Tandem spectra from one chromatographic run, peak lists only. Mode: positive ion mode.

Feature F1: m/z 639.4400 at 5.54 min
data <- data.frame(mz = c(114.092, 341.247, 358.269, 381.312, 381.819, 494.376, 501.374, 509.906, 510.380, 566.911, 566.929, 567.409, 567.429, 567.929, 630.445, 630.943, 630.962, 639.436),
  intensity = c(83, 43, 39, 70, 64, 40, 42, 46, 88, 59, 51, 60, 91, 40, 91, 89, 47, 100))

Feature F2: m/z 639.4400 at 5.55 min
data <- data.frame(mz = c(228.162, 341.243, 341.259, 444.858, 453.833, 454.337, 510.382, 510.887, 528.883, 566.919, 567.419, 568.442, 573.903, 575.920, 630.429, 630.453, 630.956, 639.432),
  intensity = c(45, 24, 20, 30, 18, 38, 27, 20, 18, 53, 100, 22, 19, 19, 27, 81, 89, 62))

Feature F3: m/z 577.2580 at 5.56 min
data <- data.frame(mz = c(221.133, 225.066, 251.085, 252.103, 269.096, 270.104, 313.132, 331.140, 363.263, 388.165, 389.167, 398.151, 399.163, 416.168, 431.218, 464.321, 568.425, 577.256),
  intensity = c(3, 7, 19, 4, 100, 9, 13, 5, 3, 13, 4, 12, 5, 10, 4, 4, 10, 6))

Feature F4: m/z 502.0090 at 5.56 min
data <- data.frame(mz = c(112.110, 114.090, 196.174, 210.149, 210.161, 246.756, 267.163, 268.217, 292.897, 295.712, 317.195, 326.285, 381.311, 389.808, 426.305, 437.185, 485.218, 485.315),
  intensity = c(24, 100, 29, 24, 28, 31, 49, 72, 30, 27, 27, 26, 29, 35, 27, 25, 34, 36))

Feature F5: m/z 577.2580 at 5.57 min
data <- data.frame(mz = c(114.092, 175.086, 225.061, 225.072, 251.081, 252.086, 258.130, 269.092, 270.099, 331.149, 388.165, 399.153, 416.164, 443.681, 460.201, 524.327, 541.395, 577.257),
  intensity = c(3, 3, 4, 17, 9, 4, 4, 100, 9, 5, 10, 4, 5, 4, 5, 4, 3, 23))

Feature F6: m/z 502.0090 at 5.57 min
data <- data.frame(mz = c(105.074, 114.094, 155.036, 210.150, 220.183, 242.141, 268.228, 275.196, 306.237, 333.255, 339.167, 350.238, 355.069, 359.126, 367.134, 458.788, 466.253, 471.113),
  intensity = c(24, 100, 21, 50, 19, 20, 22, 21, 19, 28, 26, 24, 24, 22, 23, 20, 26, 19))

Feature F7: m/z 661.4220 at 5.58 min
data <- data.frame(mz = c(139.120, 376.115, 652.894),
  intensity = c(69, 59, 100))

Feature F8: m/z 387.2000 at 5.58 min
data <- data.frame(mz = c(89.062, 119.094, 123.086, 133.085, 139.078, 165.098, 217.108, 241.168, 257.122, 305.149, 322.124, 323.227, 328.131, 347.192, 349.175, 369.273, 370.250, 387.203),
  intensity = c(25, 12, 22, 11, 19, 13, 19, 9, 9, 22, 9, 11, 24, 13, 10, 9, 13, 100))

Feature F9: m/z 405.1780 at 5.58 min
data <- data.frame(mz = c(96.086, 104.107, 114.090, 233.138, 268.215, 299.162, 325.263, 343.289, 346.133, 347.108, 360.302, 362.180, 365.134, 365.177, 365.221, 374.195, 386.307, 387.177),
  intensity = c(65, 41, 98, 75, 39, 46, 44, 40, 63, 42, 39, 39, 41, 79, 61, 100, 43, 39))

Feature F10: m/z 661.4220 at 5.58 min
data <- data.frame(mz = c(174.078, 231.043, 475.572, 506.587),
  intensity = c(49, 46, 77, 100))

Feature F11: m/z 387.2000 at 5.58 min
data <- data.frame(mz = c(114.093, 125.064, 133.087, 136.083, 138.098, 181.092, 189.144, 217.100, 261.136, 272.205, 273.144, 273.170, 305.151, 327.128, 345.204, 346.100, 347.146, 387.203),
  intensity = c(9, 9, 10, 10, 8, 9, 9, 10, 9, 8, 13, 9, 22, 10, 9, 9, 14, 100))

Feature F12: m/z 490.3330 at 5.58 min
data <- data.frame(mz = c(114.092, 123.084, 131.125, 138.093, 155.111, 196.169, 209.173, 281.097, 361.106, 387.194, 396.324, 420.260, 422.344, 431.134, 446.366, 455.346, 472.304, 474.397),
  intensity = c(100, 29, 31, 29, 29, 38, 43, 30, 33, 66, 34, 38, 55, 30, 50, 40, 43, 38))

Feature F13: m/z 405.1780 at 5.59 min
data <- data.frame(mz = c(95.094, 105.040, 112.114, 114.092, 177.090, 177.136, 208.158, 219.149, 278.171, 288.134, 322.263, 326.292, 331.255, 343.182, 345.158, 360.171, 374.209, 387.206),
  intensity = c(81, 55, 76, 78, 61, 90, 47, 57, 54, 57, 100, 95, 61, 58, 48, 53, 79, 76))

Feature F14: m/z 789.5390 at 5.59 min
data <- data.frame(mz = c(789.357, 789.429, 789.545, 790.017),
  intensity = c(1, 13, 100, 1))

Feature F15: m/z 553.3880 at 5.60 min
data <- data.frame(mz = c(112.119, 114.094, 227.186, 228.167, 327.298, 340.264, 341.240, 341.251, 358.847, 386.224, 390.797, 467.371, 481.861, 488.357, 519.319, 523.388, 532.296, 553.387),
  intensity = c(65, 62, 62, 90, 57, 70, 65, 50, 50, 54, 72, 100, 48, 55, 51, 52, 53, 73))

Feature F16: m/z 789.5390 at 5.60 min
data <- data.frame(mz = c(789.430, 789.544, 790.001),
  intensity = c(13, 100, 1))

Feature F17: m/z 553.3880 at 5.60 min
data <- data.frame(mz = c(114.090, 114.104, 242.156, 267.216, 353.304, 378.288, 397.304, 413.371, 415.830, 459.190, 467.996, 472.863, 481.377, 481.391, 481.884, 488.369, 524.265, 553.383),
  intensity = c(35, 38, 38, 60, 100, 57, 54, 49, 41, 39, 52, 65, 39, 41, 66, 43, 47, 100))

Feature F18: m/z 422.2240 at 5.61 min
data <- data.frame(mz = c(109.099, 112.112, 237.162, 296.201, 306.159, 306.176, 315.191, 332.221, 333.205, 333.223, 334.214, 350.230, 351.206, 351.221, 352.209, 386.220, 404.242, 405.234),
  intensity = c(8, 9, 9, 9, 10, 29, 27, 18, 63, 8, 23, 8, 30, 54, 9, 15, 100, 22))

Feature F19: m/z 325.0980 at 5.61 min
data <- data.frame(mz = c(107.050, 129.074, 143.105, 147.081, 149.133, 157.108, 177.130, 216.062, 221.060, 221.085, 223.094, 225.080, 243.076, 245.123, 262.221, 265.105, 267.136, 289.084),
  intensity = c(60, 43, 54, 40, 48, 41, 42, 41, 75, 40, 40, 64, 49, 42, 54, 100, 72, 69))

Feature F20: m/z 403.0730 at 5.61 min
data <- data.frame(mz = c(147.050, 147.056, 149.024, 157.054, 171.000, 171.009, 190.136, 199.050, 207.067, 208.074, 211.087, 229.048, 230.053, 239.079, 246.925, 338.095, 363.146, 370.334),
  intensity = c(5, 11, 100, 6, 16, 18, 5, 31, 84, 7, 18, 67, 14, 8, 5, 8, 6, 4))

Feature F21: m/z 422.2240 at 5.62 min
data <- data.frame(mz = c(112.113, 175.152, 235.136, 306.165, 306.179, 315.188, 315.201, 332.222, 333.207, 334.211, 351.216, 352.174, 352.218, 365.204, 386.227, 404.241, 405.231, 405.251),
  intensity = c(12, 8, 10, 34, 32, 8, 13, 29, 97, 11, 95, 10, 9, 9, 11, 100, 11, 21))

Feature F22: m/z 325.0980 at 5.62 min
data <- data.frame(mz = c(95.089, 101.066, 105.071, 120.045, 125.020, 151.034, 167.041, 170.158, 173.133, 181.092, 211.094, 221.133, 223.165, 266.199, 279.121, 297.136, 297.166, 307.188),
  intensity = c(56, 70, 62, 72, 59, 58, 58, 58, 63, 79, 91, 60, 80, 57, 100, 60, 91, 63))

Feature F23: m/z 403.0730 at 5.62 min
data <- data.frame(mz = c(114.091, 147.052, 147.060, 149.024, 150.028, 171.006, 171.058, 183.096, 185.062, 199.050, 207.068, 208.064, 211.092, 229.048, 230.054, 239.080, 246.932, 330.180),
  intensity = c(5, 8, 14, 65, 5, 20, 7, 6, 6, 31, 100, 5, 18, 85, 7, 9, 8, 4))

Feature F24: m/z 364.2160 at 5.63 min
data <- data.frame(mz = c(93.071, 95.086, 117.070, 119.086, 121.103, 131.087, 133.071, 133.100, 145.102, 147.118, 149.024, 159.124, 221.176, 235.055, 275.210, 276.167, 277.143, 282.130),
  intensity = c(39, 29, 26, 30, 31, 36, 34, 35, 61, 34, 43, 36, 27, 32, 100, 26, 38, 29))

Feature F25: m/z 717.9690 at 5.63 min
data <- data.frame(mz = c(586.219),
  intensity = c(100))

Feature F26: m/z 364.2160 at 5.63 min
data <- data.frame(mz = c(100.074, 107.054, 114.092, 149.023, 155.094, 159.121, 163.114, 175.108, 177.091, 201.178, 205.118, 219.185, 239.178, 265.204, 275.216, 277.145, 321.179, 323.120),
  intensity = c(49, 76, 98, 87, 66, 100, 44, 52, 52, 46, 61, 60, 61, 58, 51, 81, 65, 55))

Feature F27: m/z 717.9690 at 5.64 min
data <- data.frame(mz = c(475.733, 702.466, 717.980),
  intensity = c(1, 1, 100))

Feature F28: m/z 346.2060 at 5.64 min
data <- data.frame(mz = c(83.085, 114.092, 121.108, 148.123, 159.083, 169.107, 182.160, 202.104, 226.127, 242.188, 244.135, 244.151, 258.199, 286.188, 287.129, 305.139, 328.226, 346.206),
  intensity = c(18, 17, 20, 19, 16, 16, 26, 17, 18, 20, 100, 32, 17, 24, 28, 18, 24, 42))

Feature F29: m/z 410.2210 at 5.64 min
data <- data.frame(mz = c(100.113, 112.113, 114.092, 114.098, 156.079, 292.153, 292.165, 293.155, 311.173, 317.205, 317.219, 335.208, 335.222, 356.231, 374.235, 392.243, 393.239, 393.253),
  intensity = c(9, 14, 10, 8, 8, 86, 18, 11, 9, 11, 16, 10, 35, 8, 20, 100, 16, 28))

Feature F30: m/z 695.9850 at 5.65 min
data <- data.frame(mz = c(114.089, 341.245, 370.271, 510.376, 510.898, 566.430, 566.915, 567.415, 623.465, 623.483, 623.973, 643.367, 656.875, 680.511, 686.999, 687.502, 687.999, 688.474),
  intensity = c(22, 19, 17, 20, 20, 29, 24, 32, 24, 22, 47, 26, 21, 25, 100, 59, 31, 19))

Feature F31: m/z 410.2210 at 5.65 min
data <- data.frame(mz = c(100.111, 252.122, 264.917, 292.154, 293.155, 317.206, 318.217, 334.238, 335.222, 336.229, 353.232, 356.226, 364.246, 374.231, 375.228, 392.241, 393.196, 393.249),
  intensity = c(5, 4, 4, 72, 4, 6, 8, 4, 35, 8, 6, 5, 3, 32, 6, 100, 3, 21))

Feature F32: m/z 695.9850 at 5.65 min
data <- data.frame(mz = c(228.164, 298.154, 355.230, 426.215, 454.324, 510.883, 567.421, 623.460, 623.958, 631.444, 643.372, 677.978, 686.972, 686.994, 687.485, 687.506, 687.993, 695.995),
  intensity = c(7, 5, 4, 6, 6, 7, 9, 18, 10, 4, 5, 7, 6, 14, 10, 11, 6, 100))

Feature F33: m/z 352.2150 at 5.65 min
data <- data.frame(mz = c(91.053, 93.075, 95.085, 105.069, 107.086, 119.091, 133.100, 137.139, 147.120, 149.097, 151.114, 161.141, 165.127, 179.141, 195.143, 259.201, 277.219, 278.220),
  intensity = c(50, 43, 73, 51, 60, 42, 58, 40, 34, 51, 57, 30, 100, 39, 29, 33, 41, 39))

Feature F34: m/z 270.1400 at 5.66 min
data <- data.frame(mz = c(67.053, 67.057, 76.040, 79.055, 79.060, 81.069, 81.075, 81.078, 91.054, 93.071, 105.067, 105.076, 107.088, 117.070, 121.100, 121.106, 133.102, 149.134),
  intensity = c(15, 14, 18, 52, 23, 39, 23, 13, 100, 98, 15, 29, 37, 22, 17, 14, 16, 21))

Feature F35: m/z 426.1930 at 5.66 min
data <- data.frame(mz = c(112.118, 114.089, 114.097, 126.134, 210.144, 218.176, 240.197, 250.110, 251.120, 254.214, 264.124, 264.139, 265.127, 335.126, 346.205, 364.216, 408.208, 413.176),
  intensity = c(24, 28, 21, 22, 19, 25, 24, 100, 24, 46, 97, 85, 32, 27, 38, 28, 23, 28))

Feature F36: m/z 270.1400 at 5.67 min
data <- data.frame(mz = c(67.056, 69.070, 77.039, 79.055, 81.068, 81.075, 91.053, 91.060, 93.070, 93.080, 95.089, 105.071, 107.088, 117.070, 121.101, 131.087, 133.100, 135.116),
  intensity = c(44, 26, 29, 59, 59, 91, 33, 48, 100, 25, 28, 42, 65, 54, 37, 23, 37, 33))

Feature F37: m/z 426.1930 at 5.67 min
data <- data.frame(mz = c(155.129, 156.111, 183.063, 225.118, 233.128, 240.196, 250.112, 250.125, 264.127, 265.126, 278.094, 308.115, 328.205, 346.203, 347.215, 373.249, 408.285, 409.253),
  intensity = c(16, 22, 24, 33, 17, 27, 58, 20, 100, 31, 21, 17, 17, 31, 21, 34, 18, 27))

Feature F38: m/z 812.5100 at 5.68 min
data <- data.frame(mz = c(89.058, 100.117, 133.089, 143.107, 187.135, 221.139, 265.163, 275.200, 363.240, 371.224, 425.275, 426.220, 427.218, 626.836, 635.360, 777.491, 795.495, 796.500),
  intensity = c(6, 5, 20, 7, 7, 4, 4, 6, 5, 5, 5, 49, 5, 5, 6, 6, 100, 50))

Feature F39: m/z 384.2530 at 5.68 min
data <- data.frame(mz = c(93.073, 100.077, 112.108, 114.098, 127.086, 148.121, 182.165, 196.159, 196.171, 210.150, 213.200, 215.153, 226.195, 236.081, 268.225, 271.153, 295.075, 367.234),
  intensity = c(25, 25, 27, 34, 25, 85, 44, 29, 100, 59, 34, 30, 30, 44, 30, 27, 28, 33))

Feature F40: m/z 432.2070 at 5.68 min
data <- data.frame(mz = c(114.091, 155.141, 216.113, 219.060, 249.117, 316.202, 345.193, 348.249, 373.231, 391.176, 414.223, 414.248, 414.274, 414.308, 415.242, 415.261, 415.279, 415.326),
  intensity = c(100, 43, 27, 29, 30, 33, 27, 29, 30, 42, 76, 33, 70, 29, 29, 59, 34, 41))

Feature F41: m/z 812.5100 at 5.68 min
data <- data.frame(mz = c(89.061, 133.079, 133.087, 133.098, 177.114, 239.158, 345.223, 371.231, 426.211, 458.230, 557.359, 719.584, 741.434, 778.503, 795.499, 796.502, 797.509, 812.518),
  intensity = c(3, 4, 12, 3, 18, 3, 3, 7, 8, 3, 3, 8, 4, 3, 100, 31, 4, 7))

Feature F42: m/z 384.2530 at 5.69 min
data <- data.frame(mz = c(96.081, 100.113, 111.090, 112.124, 114.061, 114.091, 114.099, 136.925, 162.126, 185.084, 220.189, 228.167, 231.147, 256.087, 268.219, 322.245, 323.234, 336.221),
  intensity = c(34, 50, 54, 40, 47, 100, 43, 44, 33, 40, 45, 34, 40, 44, 54, 41, 46, 34))

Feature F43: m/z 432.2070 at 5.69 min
data <- data.frame(mz = c(92.062, 114.093, 114.099, 132.098, 137.106, 182.164, 203.111, 213.197, 215.133, 262.181, 280.196, 308.186, 313.202, 340.215, 344.722, 382.177, 414.227, 415.224),
  intensity = c(28, 100, 36, 28, 28, 27, 32, 35, 40, 29, 31, 34, 30, 29, 40, 33, 39, 34))

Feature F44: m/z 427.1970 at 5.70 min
data <- data.frame(mz = c(100.117, 104.112, 112.114, 114.093, 123.117, 133.107, 139.114, 174.149, 197.084, 240.203, 314.240, 319.270, 322.258, 344.132, 345.186, 355.174, 390.285, 427.200),
  intensity = c(9, 9, 11, 7, 7, 6, 6, 15, 7, 8, 7, 10, 8, 6, 10, 6, 8, 100))

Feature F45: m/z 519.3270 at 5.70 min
data <- data.frame(mz = c(114.088, 204.108, 210.145, 213.136, 224.125, 253.152, 275.205, 307.150, 322.298, 379.190, 422.318, 429.274, 455.837, 465.319, 492.374, 501.346, 502.232, 503.270),
  intensity = c(76, 93, 62, 79, 56, 55, 92, 53, 100, 73, 50, 60, 65, 49, 76, 92, 66, 57))

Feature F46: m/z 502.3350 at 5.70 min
data <- data.frame(mz = c(100.116, 114.094, 126.128, 196.171, 223.151, 228.157, 228.178, 235.139, 268.210, 276.730, 367.290, 381.800, 381.813, 389.821, 390.310, 484.265, 484.295, 485.191),
  intensity = c(11, 100, 11, 16, 12, 13, 11, 13, 12, 11, 15, 11, 11, 23, 20, 13, 13, 13))

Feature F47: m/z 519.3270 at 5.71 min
data <- data.frame(mz = c(114.093, 175.083, 180.151, 210.145, 212.161, 253.143, 253.157, 265.214, 281.128, 353.148, 363.444, 393.685, 442.247, 444.169, 465.732, 484.267, 502.264, 502.319),
  intensity = c(56, 44, 59, 49, 45, 44, 100, 65, 45, 48, 48, 42, 56, 43, 49, 91, 84, 65))

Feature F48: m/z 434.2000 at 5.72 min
data <- data.frame(mz = c(100.112, 109.102, 114.092, 149.022, 171.007, 196.177, 207.068, 210.149, 229.047, 229.064, 249.059, 273.123, 292.155, 302.184, 417.200, 417.242, 417.283, 434.204),
  intensity = c(24, 26, 100, 20, 23, 18, 26, 19, 42, 27, 18, 18, 25, 19, 29, 19, 16, 29))

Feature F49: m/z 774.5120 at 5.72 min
data <- data.frame(mz = c(98.067, 241.161, 284.231, 451.096, 468.167, 468.673, 492.133, 522.820, 629.618, 641.824, 644.326, 652.338, 655.659, 743.330, 752.473, 757.405, 767.228, 774.521),
  intensity = c(1, 2, 2, 1, 1, 1, 1, 2, 1, 1, 1, 1, 1, 1, 1, 1, 1, 100))

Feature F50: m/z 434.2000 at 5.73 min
data <- data.frame(mz = c(100.079, 100.117, 114.094, 149.018, 149.024, 171.008, 205.126, 207.061, 207.071, 210.150, 229.046, 229.054, 369.303, 373.253, 384.188, 393.159, 393.225, 417.275),
  intensity = c(38, 33, 32, 25, 28, 25, 21, 54, 70, 32, 100, 82, 25, 25, 25, 28, 29, 24))

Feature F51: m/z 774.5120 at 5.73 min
data <- data.frame(mz = c(258.189, 261.151, 303.176, 492.218, 503.483, 529.014, 536.210, 558.088, 565.927, 581.843, 612.606, 658.472, 693.322, 705.310, 707.495, 730.412, 749.292, 774.520),
  intensity = c(1, 1, 1, 1, 2, 1, 1, 1, 1, 2, 2, 1, 2, 1, 1, 1, 1, 100))

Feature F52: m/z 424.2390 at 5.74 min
data <- data.frame(mz = c(121.116, 125.102, 199.146, 261.093, 266.132, 293.076, 302.182, 325.209, 346.171, 350.219, 353.238, 353.257, 370.249, 378.258, 406.219, 406.255, 407.191, 407.260),
  intensity = c(28, 21, 14, 19, 13, 16, 27, 21, 13, 13, 19, 23, 18, 17, 20, 100, 14, 18))

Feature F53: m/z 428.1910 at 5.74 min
data <- data.frame(mz = c(100.117, 135.084, 151.127, 159.124, 198.154, 207.074, 211.103, 219.128, 255.136, 260.185, 305.697, 330.209, 347.216, 392.228, 410.287, 411.182, 411.254, 428.197),
  intensity = c(35, 24, 24, 23, 30, 33, 51, 26, 28, 41, 25, 42, 24, 31, 30, 31, 46, 100))

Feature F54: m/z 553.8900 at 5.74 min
data <- data.frame(mz = c(114.091, 137.061, 210.152, 227.190, 228.158, 268.215, 276.726, 333.770, 341.249, 381.297, 388.795, 397.317, 425.328, 453.842, 473.994, 481.382, 481.884, 536.389),
  intensity = c(100, 21, 51, 25, 59, 33, 30, 30, 26, 25, 25, 36, 26, 23, 33, 62, 35, 22))

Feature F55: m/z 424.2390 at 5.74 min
data <- data.frame(mz = c(89.067, 114.096, 121.099, 149.073, 149.096, 170.083, 196.091, 263.097, 309.294, 324.193, 325.209, 342.180, 352.242, 388.258, 389.223, 389.259, 406.247, 406.264),
  intensity = c(76, 90, 40, 45, 45, 42, 40, 52, 78, 82, 100, 62, 49, 60, 42, 56, 71, 95))

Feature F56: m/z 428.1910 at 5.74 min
data <- data.frame(mz = c(79.061, 114.095, 123.041, 134.070, 145.022, 152.107, 155.088, 167.015, 187.119, 208.145, 239.134, 256.005, 277.046, 330.203, 330.286, 346.118, 398.186, 411.279),
  intensity = c(94, 67, 54, 54, 67, 61, 56, 54, 70, 100, 76, 67, 55, 74, 77, 54, 64, 54))

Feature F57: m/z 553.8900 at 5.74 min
data <- data.frame(mz = c(114.092, 196.174, 210.148, 227.182, 228.158, 228.176, 268.216, 324.758, 340.259, 341.238, 381.297, 405.813, 411.995, 430.175, 475.277, 481.872, 536.332, 537.400),
  intensity = c(100, 39, 44, 62, 52, 29, 35, 42, 49, 34, 40, 32, 26, 42, 25, 27, 27, 30))

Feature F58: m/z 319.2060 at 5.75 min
data <- data.frame(mz = c(84.051, 118.071, 150.125, 163.112, 163.150, 204.175, 204.181, 212.071, 231.132, 232.198, 237.165, 244.208, 258.220, 258.235, 273.247, 273.257, 279.164, 301.148),
  intensity = c(49, 39, 44, 58, 35, 46, 100, 34, 39, 35, 82, 52, 60, 42, 86, 93, 39, 36))

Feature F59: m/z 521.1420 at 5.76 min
data <- data.frame(mz = c(108.083, 135.084, 177.113, 195.135, 210.059, 279.190, 298.191, 333.275, 408.776, 447.209, 449.337, 449.820, 480.141, 502.349, 503.233, 504.213, 504.271, 504.335),
  intensity = c(53, 46, 54, 46, 51, 61, 69, 71, 79, 48, 63, 79, 51, 53, 100, 61, 62, 63))

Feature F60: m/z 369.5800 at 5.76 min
data <- data.frame(mz = c(98.073, 100.111, 100.116, 109.105, 114.089, 114.097, 116.108, 120.091, 121.108, 123.083, 148.117, 196.174, 209.166, 213.116, 213.195, 230.220, 232.018, 323.256),
  intensity = c(18, 14, 21, 28, 100, 82, 29, 24, 15, 19, 15, 30, 18, 18, 35, 15, 14, 14))

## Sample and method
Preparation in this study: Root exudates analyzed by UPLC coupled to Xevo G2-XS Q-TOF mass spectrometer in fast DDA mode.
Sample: run type: pooled QC
Study: CoverCrop RootExudates LCMS/MS DDA
